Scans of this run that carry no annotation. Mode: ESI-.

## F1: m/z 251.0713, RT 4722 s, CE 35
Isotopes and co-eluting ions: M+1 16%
Major (over 15%) at m/z 183.160; 195.136; 207.122; 208.150; 209.267; 214.882; 222.155; 223.030; 233.227; 236.142.
Minor (up to 15%) at m/z 84.999; 125.000; 129.136; 138.885; 151.074; 160.865; 167.196; 177.144; 193.154; 197.059; 206.203; 235.119.

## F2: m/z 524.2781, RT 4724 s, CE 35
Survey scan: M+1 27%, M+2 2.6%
Major (over 15%) at m/z 283.269; 327.273.
Minor (up to 15%) at m/z 191.110; 229.142; 437.313; 478.288; 488.349.

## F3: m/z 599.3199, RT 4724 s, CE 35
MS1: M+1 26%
Major (over 15%) at m/z 241.144; 283.344; 315.083; 419.331.
Minor (up to 15%) at m/z 458.315; 553.213; 554.337; 562.121; 563.227; 581.004; 581.664; 584.290.

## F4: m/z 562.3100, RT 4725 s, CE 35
Major (over 15%) at m/z 502.429.

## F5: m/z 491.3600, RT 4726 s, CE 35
Major (over 15%) at m/z 454.262; 455.359; 456.269.
Minor (up to 15%) at m/z 154.089; 354.388; 445.458.

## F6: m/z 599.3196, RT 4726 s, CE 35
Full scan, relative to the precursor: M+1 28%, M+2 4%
Major (over 15%) at m/z 241.092; 315.178; 419.341; 458.518; 553.407; 554.475; 563.149; 581.196.
Minor (up to 15%) at m/z 223.053; 333.128; 437.196; 510.973; 513.558; 523.277; 527.235; 552.603; 555.526; 568.769; 578.679; 580.249; 582.322; 584.830.

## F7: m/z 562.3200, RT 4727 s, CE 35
Major (over 15%) at m/z 502.337.
Minor (up to 15%) at m/z 516.127; 543.660.

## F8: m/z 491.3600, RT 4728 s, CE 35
Major (over 15%) at m/z 454.194; 455.249; 456.206.
Minor (up to 15%) at m/z 146.089; 153.983; 164.126; 208.004; 354.403.

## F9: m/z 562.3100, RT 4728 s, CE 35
Major (over 15%) at m/z 502.281.

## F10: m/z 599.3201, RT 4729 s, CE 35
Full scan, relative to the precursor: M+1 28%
Major (over 15%) at m/z 241.111; 283.307; 315.106; 419.358.
Minor (up to 15%) at m/z 223.052; 511.399; 553.194; 554.241; 562.145; 563.198; 580.475; 581.320; 584.367.

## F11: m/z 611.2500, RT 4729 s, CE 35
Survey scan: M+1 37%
Major (over 15%) at m/z 299.209; 566.687; 567.435.
Minor (up to 15%) at m/z 241.255; 267.169; 285.234; 325.244; 359.154; 548.582; 549.473; 565.422; 592.321; 593.299; 596.439.

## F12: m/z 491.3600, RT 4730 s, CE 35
Major (over 15%) at m/z 154.089; 454.171; 455.210; 456.313.
Minor (up to 15%) at m/z 145.975; 354.320; 393.320; 445.428; 447.412.

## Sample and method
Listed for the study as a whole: food metagenome, blank sample
Acquired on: LTQ-FT (Thermo Fisher Scientific)
This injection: food: Pork sausage Vienna; organism: food metagenome
Data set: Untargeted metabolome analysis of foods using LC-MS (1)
